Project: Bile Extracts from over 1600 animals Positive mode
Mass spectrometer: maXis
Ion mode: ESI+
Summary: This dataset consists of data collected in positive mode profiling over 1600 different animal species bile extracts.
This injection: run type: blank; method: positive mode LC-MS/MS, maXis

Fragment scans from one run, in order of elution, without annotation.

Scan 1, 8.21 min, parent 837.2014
Tall (> 50 %)	184.0755; 226.9496; 837.1987
Medium (15–50 %)	362.9247; 778.6221
Short (≤ 15 %)	146.9857; 158.9625; 207.9935; 216.9217; 430.9100; 650.5851; 652.5683; 775.5699; 834.6597

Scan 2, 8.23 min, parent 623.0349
Tall (> 50 %)	540.0036; 623.0330
Medium (15–50 %)	331.9562; 351.9611; 393.9683; 413.9677; 415.9722; 455.9922; 475.9877; 477.9903; 539.9379; 558.0179
Short (≤ 15 %)	226.9486; 541.0044

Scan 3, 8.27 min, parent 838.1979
Tall (> 50 %)	184.0740; 226.9519; 838.1927
Medium (15–50 %)	362.9218
Short (≤ 15 %)	158.9621; 218.9191; 294.9312; 430.9188; 651.5226; 651.6056; 652.5978; 776.5585; 778.6062; 835.6570

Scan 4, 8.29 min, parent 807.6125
Tall (> 50 %)	184.0716
Medium (15–50 %)	146.9809
Short (≤ 15 %)	158.9753; 184.0362; 200.9502; 226.9552; 336.9212; 472.8978; 601.5283; 624.5144; 624.5736; 625.4988; 748.5624; 749.5130

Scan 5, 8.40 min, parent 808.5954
Tall (> 50 %)	184.0738
Short (≤ 15 %)	146.9833; 158.9646; 200.9534; 226.9535; 336.9249; 624.5267; 624.5726; 625.5197; 625.5765; 748.5601; 749.4778

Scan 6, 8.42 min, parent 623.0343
Tall (> 50 %)	540.0064; 623.0370
Medium (15–50 %)	200.9507; 216.9205; 351.9510; 393.9744; 413.9838; 415.9742; 455.9904; 477.9798; 541.0126; 558.0153
Short (≤ 15 %)	333.9407; 457.9550

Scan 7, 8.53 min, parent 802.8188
Tall (> 50 %)	184.0746
Medium (15–50 %)	226.9469
Short (≤ 15 %)	135.0085; 185.0593; 185.0820; 190.9310; 200.9494; 260.9225; 270.9754; 327.8963; 336.9237; 368.8831; 396.9035; 404.9148

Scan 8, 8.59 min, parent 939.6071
Tall (> 50 %)	939.6011
Short (≤ 15 %)	158.9640; 200.9475; 226.9521; 326.9162; 336.8745; 394.8858; 404.9105; 462.8815; 530.8651; 598.8633; 661.4224; 662.4144; 937.5913

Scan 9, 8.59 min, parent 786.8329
Tall (> 50 %)	184.0719
Short (≤ 15 %)	185.0754; 200.9280; 200.9527; 310.9272; 378.9154

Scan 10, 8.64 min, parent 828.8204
Tall (> 50 %)	184.0733
Medium (15–50 %)	216.9282; 226.9510
Short (≤ 15 %)	158.9614; 200.9485; 239.0912; 243.9433; 299.0647; 352.8848; 352.9150; 355.0750; 420.8803; 488.8955; 647.4952

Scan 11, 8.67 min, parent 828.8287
Tall (> 50 %)	184.0757
Medium (15–50 %)	158.9689; 184.0468; 200.9481; 216.9244; 226.9435; 352.8968
Short (≤ 15 %)	239.0937; 299.0424; 310.9314; 354.8948; 355.0702; 826.6544; 826.6984

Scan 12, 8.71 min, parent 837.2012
Tall (> 50 %)	226.9536; 837.2003
Medium (15–50 %)	158.9585; 184.0776; 200.9526; 362.9138
Short (≤ 15 %)	184.0549; 294.8704; 294.9285; 320.8582; 336.9232; 430.9154; 650.5768; 774.5804

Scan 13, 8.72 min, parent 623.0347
Tall (> 50 %)	477.9911; 540.0081; 623.0432
Medium (15–50 %)	200.9529; 226.9563; 331.9521; 413.9603; 413.9867; 415.9763; 455.9875; 475.9981; 539.9460; 541.0068; 558.0115

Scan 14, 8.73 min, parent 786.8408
Tall (> 50 %)	184.0741
Short (≤ 15 %)	174.9533; 185.0761; 200.9527; 226.9522; 242.9486; 310.8409; 310.9304; 378.9203

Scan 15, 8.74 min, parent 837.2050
Tall (> 50 %)	226.9523; 837.1951
Medium (15–50 %)	158.9654; 184.0789; 200.9552; 362.9239
Short (≤ 15 %)	294.9570; 299.0640; 336.9222; 357.0577; 430.9105; 650.5939; 652.5934; 774.6263

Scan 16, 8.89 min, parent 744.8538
Tall (> 50 %)	200.9527
Medium (15–50 %)	184.0752; 226.9509; 336.9234
Short (≤ 15 %)	201.9631; 216.9241; 270.9616; 270.9937; 362.9286; 404.9109

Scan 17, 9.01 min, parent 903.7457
Tall (> 50 %)	226.9520
Medium (15–50 %)	200.9546; 336.9266; 362.9258; 430.9173; 903.7329
Short (≤ 15 %)	158.9685; 216.9186; 227.9609; 294.9303; 362.8478; 404.9103; 430.8520; 625.4873

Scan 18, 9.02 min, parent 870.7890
Tall (> 50 %)	226.9519
Medium (15–50 %)	158.9637; 200.9564; 294.9368; 362.9219
Short (≤ 15 %)	135.0038; 184.0652; 326.9035; 336.9330; 394.8790; 396.8692; 430.8967; 430.9266; 462.8666

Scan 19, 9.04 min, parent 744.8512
Tall (> 50 %)	200.9518
Medium (15–50 %)	226.9535; 336.9285
Short (≤ 15 %)	184.0693; 216.9195; 268.9445; 270.9749; 404.9037; 404.9240; 478.8472

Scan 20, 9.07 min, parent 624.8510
Tall (> 50 %)	622.0359
Medium (15–50 %)	226.9524; 623.0331
Short (≤ 15 %)	158.9646; 200.9520; 216.9234; 311.2949; 331.9568; 340.3545; 475.9961; 477.9886; 540.0097; 541.0083; 621.9229

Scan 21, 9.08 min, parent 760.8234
Tall (> 50 %)	184.0748; 226.9555
Medium (15–50 %)	158.9670; 200.9530; 216.9224
Short (≤ 15 %)	185.0822; 218.9266; 227.9491; 252.8819; 284.9083; 294.9394; 352.9132; 404.8871; 430.9189

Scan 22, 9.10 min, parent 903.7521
Tall (> 50 %)	226.9540; 903.7482
Medium (15–50 %)	158.9573; 200.9537; 294.9407; 362.9312; 430.9103
Short (≤ 15 %)	216.9275; 226.9146; 336.9268; 378.9096; 599.4878; 621.4995; 622.4632

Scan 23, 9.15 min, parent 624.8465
Tall (> 50 %)	622.0320
Medium (15–50 %)	226.9520; 623.0367
Short (≤ 15 %)	158.9629; 200.9471; 216.9277; 311.2924; 340.3513; 393.9818; 476.0005; 477.9906; 540.0119; 557.9895; 558.0260

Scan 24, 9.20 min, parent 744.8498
Tall (> 50 %)	200.9528
Medium (15–50 %)	226.9507; 336.9229
Short (≤ 15 %)	135.0036; 158.9668; 174.9449; 184.0762; 218.9199; 268.9309; 270.9770; 404.9101

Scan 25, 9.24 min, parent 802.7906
Tall (> 50 %)	226.9502
Medium (15–50 %)	158.9650; 200.9556; 326.9007
Short (≤ 15 %)	216.9185; 227.9441; 294.9350; 336.8744; 336.9302; 362.9198; 394.7999; 395.9005; 404.9113; 430.9085

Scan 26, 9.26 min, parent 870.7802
Tall (> 50 %)	226.9521
Medium (15–50 %)	200.9515; 226.9171; 326.8930; 336.9167
Short (≤ 15 %)	158.9636; 310.9148; 328.8933; 362.9236; 394.8678; 404.9082; 420.8778; 430.9170; 464.9069

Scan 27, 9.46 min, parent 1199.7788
Tall (> 50 %)	1199.7760
Short (≤ 15 %)	226.9540; 921.5929; 929.7849; 1197.7407

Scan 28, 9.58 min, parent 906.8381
Tall (> 50 %)	226.9515
Medium (15–50 %)	158.9653; 362.9256; 430.9145; 903.7510; 904.7419
Short (≤ 15 %)	200.9565; 294.9401; 430.8335; 489.8954; 498.9060; 566.8047; 566.8658; 903.6531

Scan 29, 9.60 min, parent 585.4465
Tall (> 50 %)	585.4459
Short (≤ 15 %)	158.9655; 175.0737; 184.8957; 200.9500; 226.9509; 243.9342; 244.9814; 376.7181; 512.3596; 529.3766; 530.3392; 530.3872; 583.4619

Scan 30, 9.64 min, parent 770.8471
Tall (> 50 %)	226.9520
Medium (15–50 %)	158.9646; 362.9264
Short (≤ 15 %)	200.9517; 227.9560; 294.9351; 430.9069

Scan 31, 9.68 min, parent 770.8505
Tall (> 50 %)	226.9521
Medium (15–50 %)	158.9641
Short (≤ 15 %)	227.9597; 362.9216; 430.9098

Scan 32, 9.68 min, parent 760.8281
Tall (> 50 %)	226.9530
Medium (15–50 %)	216.9268; 352.8860
Short (≤ 15 %)	158.9651; 184.0726; 200.9524; 218.9170; 270.9630; 284.9051; 362.9164; 420.8806; 430.8999; 472.9021; 757.4651

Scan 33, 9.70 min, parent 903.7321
Tall (> 50 %)	226.9510
Medium (15–50 %)	158.9661; 294.9418; 362.9289; 430.9127; 903.7222
Short (≤ 15 %)	200.9474; 216.9334; 420.8900; 431.9056; 498.9120; 566.9113; 576.4961; 811.7751

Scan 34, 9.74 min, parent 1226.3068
Tall (> 50 %)	1226.3132
Medium (15–50 %)	226.9532
Short (≤ 15 %)	294.9255; 355.0641; 356.0701; 357.0695; 371.0777; 374.0983; 431.1062; 446.1103; 447.1125; 472.9026; 503.1160; 799.6342

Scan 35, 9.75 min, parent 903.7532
Tall (> 50 %)	226.9534
Medium (15–50 %)	158.9652; 294.9379; 362.9255; 430.9147
Short (≤ 15 %)	216.9241; 218.9140; 226.9000; 296.9947; 336.9342; 362.8900; 420.8862; 623.5115; 839.6165

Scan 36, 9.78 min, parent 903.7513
Tall (> 50 %)	226.9518
Medium (15–50 %)	158.9641; 294.9380; 362.9286; 430.9025; 903.7463
Short (≤ 15 %)	123.1249; 200.9538; 226.9047; 270.9767; 295.1597; 577.5221; 623.5095; 839.7083

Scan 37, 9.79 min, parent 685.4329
Tall (> 50 %)	685.4324

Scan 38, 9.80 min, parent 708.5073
Tall (> 50 %)	495.2651; 551.3248; 607.3918
Medium (15–50 %)	200.9507; 439.1886; 496.2462; 552.3378; 608.3832; 663.4521
Short (≤ 15 %)	226.9529; 553.3435; 608.3320; 664.4385; 664.4612

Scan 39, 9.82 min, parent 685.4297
Tall (> 50 %)	685.4297

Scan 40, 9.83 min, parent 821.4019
Tall (> 50 %)	685.4295
Medium (15–50 %)	686.4300; 687.4399
Short (≤ 15 %)	685.2501; 685.3302; 686.3526

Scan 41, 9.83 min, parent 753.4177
Tall (> 50 %)	685.4265; 686.4367
Short (≤ 15 %)	216.9186; 226.9490; 551.3223; 685.3036; 686.2714; 687.4338

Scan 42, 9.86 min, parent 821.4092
Tall (> 50 %)	685.4321
Medium (15–50 %)	226.9519; 686.3787; 686.4332
Short (≤ 15 %)	157.0788; 200.9409; 216.9249; 218.9170; 284.9103; 687.4175

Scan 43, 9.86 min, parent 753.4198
Tall (> 50 %)	685.4320; 686.4365
Medium (15–50 %)	226.9503; 685.3471; 687.4467
Short (≤ 15 %)	158.9617; 200.9405; 216.9248; 218.9145; 310.1414; 685.2419; 686.2908; 687.3970; 710.3896

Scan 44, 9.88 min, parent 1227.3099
Tall (> 50 %)	1225.3058; 1227.3109
Short (≤ 15 %)	158.9638; 216.9049; 226.9446; 356.0727; 358.0744; 362.9272; 371.0963; 372.1022; 430.9011; 430.9252; 431.9075; 1225.0760

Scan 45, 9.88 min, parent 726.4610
Tall (> 50 %)	685.4341
Medium (15–50 %)	686.4365
Short (≤ 15 %)	687.4410

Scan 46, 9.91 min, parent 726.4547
Tall (> 50 %)	685.4338
Medium (15–50 %)	686.4398
Short (≤ 15 %)	687.4463

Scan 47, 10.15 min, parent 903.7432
Tall (> 50 %)	226.9510
Medium (15–50 %)	158.9659; 362.9264; 430.9076
Short (≤ 15 %)	226.9082; 294.8917; 294.9320; 327.2223; 430.8186; 498.8969; 599.5161; 621.4982; 623.4777; 901.7451

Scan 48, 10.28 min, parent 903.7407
Tall (> 50 %)	226.9519
Medium (15–50 %)	158.9599; 294.9339; 362.9214; 430.9106; 647.4893
Short (≤ 15 %)	227.9557; 336.9195; 577.5124; 599.5026; 621.4747; 623.4871; 625.5003; 626.5510

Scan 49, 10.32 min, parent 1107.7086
Tall (> 50 %)	226.9523
Medium (15–50 %)	158.9654; 430.9135
Short (≤ 15 %)	226.9097; 227.9407; 362.9300; 447.8678; 498.9025; 540.8721; 566.8918; 634.8879; 770.8516; 903.7533; 904.7444

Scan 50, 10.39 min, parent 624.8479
Tall (> 50 %)	622.0273
Medium (15–50 %)	216.9209; 226.9517; 623.0197
Short (≤ 15 %)	125.9969; 158.9636; 200.9483; 331.9362; 340.3537; 393.9492; 475.9921; 477.9196; 540.0217; 558.0317

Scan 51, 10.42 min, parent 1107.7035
Tall (> 50 %)	226.9503
Medium (15–50 %)	158.9656; 430.9139
Short (≤ 15 %)	362.9122; 431.9109; 498.8766; 498.9102; 566.8645; 634.8273; 634.8685; 770.7956; 770.8525; 903.7653; 904.7145

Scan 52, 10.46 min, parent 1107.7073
Tall (> 50 %)	158.9669; 226.9494
Medium (15–50 %)	362.9163; 430.9227
Short (≤ 15 %)	226.8764; 226.8965; 431.9124; 498.8767; 566.8729; 634.8847; 702.8502; 903.7542; 905.7388; 930.7679

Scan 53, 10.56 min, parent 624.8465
Tall (> 50 %)	622.0259
Medium (15–50 %)	158.9666; 200.9553; 226.9560; 623.0261
Short (≤ 15 %)	149.1607; 216.9231; 218.9050; 312.2916; 457.9827; 477.9855; 540.0121; 558.0208; 621.9406

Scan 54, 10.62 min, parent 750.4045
Tall (> 50 %)	709.3806; 711.3842
Medium (15–50 %)	710.3804; 712.3812
Short (≤ 15 %)	107.9637; 158.9656; 216.9235; 218.8943; 226.9498; 242.9458; 270.9742; 710.2892; 711.2289; 713.3606

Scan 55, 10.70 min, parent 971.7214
Tall (> 50 %)	226.9498; 903.7432; 904.7407
Medium (15–50 %)	294.9384; 362.9259; 430.9185; 905.7479
Short (≤ 15 %)	498.8698; 498.9051; 599.5040; 899.7468; 903.6218; 904.6569; 906.7594

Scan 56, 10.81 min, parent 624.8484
Tall (> 50 %)	622.0311
Medium (15–50 %)	158.9688; 200.9503; 226.9485; 623.0336
Short (≤ 15 %)	216.9170; 218.8966; 455.9875; 477.9823; 539.9508; 539.9863; 540.0156; 540.9787; 558.0011

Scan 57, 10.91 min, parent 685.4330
Tall (> 50 %)	685.4404
Short (≤ 15 %)	158.9403; 226.9560; 268.9598; 325.0472; 348.9719; 619.5351

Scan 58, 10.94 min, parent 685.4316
Tall (> 50 %)	685.4314
Short (≤ 15 %)	226.9554; 634.0911

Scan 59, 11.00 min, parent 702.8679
Tall (> 50 %)	226.9517
Medium (15–50 %)	158.9637
Short (≤ 15 %)	227.9554; 294.9402; 362.9221

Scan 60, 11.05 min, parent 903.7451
Tall (> 50 %)	226.9514
Medium (15–50 %)	294.9358; 362.9265; 430.9141; 903.7369
Short (≤ 15 %)	158.9656; 200.9494; 363.9301; 378.9319; 498.8966; 566.8656; 617.5267; 621.4911; 901.8066

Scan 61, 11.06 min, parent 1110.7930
Tall (> 50 %)	226.9515
Medium (15–50 %)	158.9660; 294.9457; 362.9258; 430.9133; 566.8866
Short (≤ 15 %)	162.0448; 298.0302; 404.9141; 430.8366; 498.8979; 634.8925; 635.8834; 702.8687

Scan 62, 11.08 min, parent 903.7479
Tall (> 50 %)	226.9512
Medium (15–50 %)	294.9364; 362.9227; 430.9188; 903.7432
Short (≤ 15 %)	158.9630; 227.9580; 362.8673; 498.8952; 566.8746; 599.5100; 601.5193; 634.8730; 901.7778

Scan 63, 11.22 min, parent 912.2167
Tall (> 50 %)	912.2215
Medium (15–50 %)	158.9680; 226.9545
Short (≤ 15 %)	226.9096; 227.0322; 239.0837; 294.9372; 299.0513; 336.9390; 355.0736; 362.9187; 430.9225; 431.0576; 840.7305

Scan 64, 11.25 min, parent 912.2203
Tall (> 50 %)	912.2213
Medium (15–50 %)	226.9540
Short (≤ 15 %)	158.9637; 167.0620; 225.0371; 294.9413; 355.0609; 362.8916; 362.9165; 363.0228; 404.9203; 430.0635; 430.9072; 468.9529

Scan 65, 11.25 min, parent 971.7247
Tall (> 50 %)	226.9489; 362.9239; 430.9160
Medium (15–50 %)	158.9615; 294.9407; 903.7306; 904.7494
Short (≤ 15 %)	498.8706; 498.9196; 566.8910; 770.8419; 903.6475; 904.6851; 905.7491

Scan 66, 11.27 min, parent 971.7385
Tall (> 50 %)	226.9479; 430.9131
Medium (15–50 %)	362.9265; 498.8926; 903.7560
Short (≤ 15 %)	158.9613; 294.9385; 430.8167; 431.9049; 566.8755; 702.8453; 903.6771; 904.7362; 905.7301

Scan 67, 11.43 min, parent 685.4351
Tall (> 50 %)	685.4394
Short (≤ 15 %)	158.9656; 226.9534; 260.9173; 415.0233; 430.8925

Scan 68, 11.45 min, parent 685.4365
Tall (> 50 %)	685.4363
Short (≤ 15 %)	158.9679; 226.9554; 269.0056; 276.9487; 281.0072

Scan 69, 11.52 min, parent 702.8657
Tall (> 50 %)	226.9518
Medium (15–50 %)	158.9645
Short (≤ 15 %)	294.9370; 362.9262

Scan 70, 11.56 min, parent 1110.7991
Tall (> 50 %)	226.9514; 362.9245; 430.9075
Medium (15–50 %)	158.9659; 498.8992; 566.8890; 634.8386; 634.8730
Short (≤ 15 %)	158.9391; 294.9464; 363.9338; 431.9046; 702.8167; 702.8666

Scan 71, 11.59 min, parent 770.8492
Tall (> 50 %)	226.9514
Medium (15–50 %)	362.9250
Short (≤ 15 %)	158.9653; 294.9346; 430.9084

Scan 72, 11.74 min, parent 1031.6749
Tall (> 50 %)	158.9651; 226.9525
Short (≤ 15 %)	159.9723; 175.0277; 222.9814; 225.9117; 226.9037; 227.9596; 352.8965; 362.9329; 580.3807; 701.3690; 827.7202; 829.7034

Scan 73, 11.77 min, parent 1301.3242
Tall (> 50 %)	1299.3137; 1301.3313
Medium (15–50 %)	226.9525
Short (≤ 15 %)	294.9343; 300.0505; 355.0685; 357.0801; 362.8994; 362.9305; 372.1005; 375.1022; 430.9082; 498.9002; 1299.1361

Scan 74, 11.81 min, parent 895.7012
Tall (> 50 %)	827.7003
Medium (15–50 %)	828.7122; 829.7022
Short (≤ 15 %)	158.9716; 200.9626; 226.9489; 523.4768; 545.4615; 549.4880; 571.4519; 572.4796; 827.5233; 829.6430; 829.7623

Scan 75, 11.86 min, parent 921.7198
Tall (> 50 %)	853.7269; 854.7305
Medium (15–50 %)	855.7363
Short (≤ 15 %)	97.1057; 549.4794; 571.4654; 572.4632; 578.4920; 599.5095; 625.5189; 853.3928; 853.5579; 854.5727; 854.6541

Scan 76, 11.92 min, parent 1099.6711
Tall (> 50 %)	226.9517
Medium (15–50 %)	158.9628; 294.9344
Short (≤ 15 %)	227.9492; 294.8882; 827.6830; 828.7020

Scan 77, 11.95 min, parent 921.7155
Tall (> 50 %)	853.7269; 854.7276
Medium (15–50 %)	855.7280
Short (≤ 15 %)	226.9560; 549.4787; 571.4686; 575.4859; 599.5123; 853.5483; 854.5857; 855.6360; 856.7582

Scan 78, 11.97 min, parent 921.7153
Tall (> 50 %)	853.7264; 854.7316
Medium (15–50 %)	855.7358
Short (≤ 15 %)	226.9501; 265.2500; 549.4808; 550.4732; 571.4722; 575.5075; 577.5192; 597.4794; 854.5988; 855.6171; 856.7029

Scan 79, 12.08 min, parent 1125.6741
Tall (> 50 %)	226.9507
Medium (15–50 %)	158.9637; 294.9366
Short (≤ 15 %)	853.7195

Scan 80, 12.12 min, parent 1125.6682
Tall (> 50 %)	226.9512
Medium (15–50 %)	158.9619; 294.9371
Short (≤ 15 %)	447.8901; 515.8987; 853.7321; 854.7485

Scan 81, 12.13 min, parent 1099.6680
Tall (> 50 %)	226.9504
Medium (15–50 %)	158.9667; 294.9417
Short (≤ 15 %)	226.2338; 362.9231; 827.7226; 828.7213

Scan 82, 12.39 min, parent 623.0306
Tall (> 50 %)	540.0080; 623.0278
Medium (15–50 %)	393.9722; 413.9730; 475.9925; 477.9897; 558.0197
Short (≤ 15 %)	289.9391; 331.9568; 395.9715; 415.9723; 455.9919; 457.9827; 541.0165

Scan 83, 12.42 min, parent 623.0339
Tall (> 50 %)	477.9892; 540.0082; 623.0284
Medium (15–50 %)	393.9747; 455.9816; 475.9977; 541.0105; 558.0144
Short (≤ 15 %)	289.9437; 331.9544; 351.9571; 395.9602; 413.9687; 415.9725

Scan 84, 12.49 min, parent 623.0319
Tall (> 50 %)	540.0074; 623.0298
Medium (15–50 %)	331.9547; 393.9709; 413.9775; 415.9736; 455.9876; 475.9899; 477.9886; 558.0172
Short (≤ 15 %)	289.9393; 351.9560; 457.9833; 541.0099

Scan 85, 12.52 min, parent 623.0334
Tall (> 50 %)	540.0065; 623.0316
Medium (15–50 %)	393.9670; 413.9760; 455.9886; 475.9935; 477.9908; 558.0187
Short (≤ 15 %)	289.9351; 331.9553; 351.9601; 371.9582; 415.9762; 541.0029

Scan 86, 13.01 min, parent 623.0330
Tall (> 50 %)	540.0056; 623.0307
Medium (15–50 %)	393.9717; 413.9746; 455.9894; 475.9943; 477.9887; 541.0070; 558.0175
Short (≤ 15 %)	289.9426; 331.9517; 351.9642; 353.9552; 415.9699

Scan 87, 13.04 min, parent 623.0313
Tall (> 50 %)	540.0070; 623.0300
Medium (15–50 %)	393.9721; 455.9880; 475.9934; 477.9891; 558.0182
Short (≤ 15 %)	289.9437; 331.9554; 351.9598; 413.9758; 415.9681; 457.9820; 541.0092

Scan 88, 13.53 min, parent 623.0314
Tall (> 50 %)	540.0049; 623.0330
Medium (15–50 %)	331.9523; 393.9701; 413.9789; 455.9875; 475.9941; 477.9899; 558.0184
Short (≤ 15 %)	289.9414; 351.9638; 353.9546; 415.9705; 541.0091

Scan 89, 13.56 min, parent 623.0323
Tall (> 50 %)	540.0037; 623.0316
Medium (15–50 %)	351.9578; 393.9699; 415.9726; 455.9874; 475.9915; 477.9877; 558.0173
Short (≤ 15 %)	289.9417; 331.9511; 413.9754; 478.9892; 541.0043
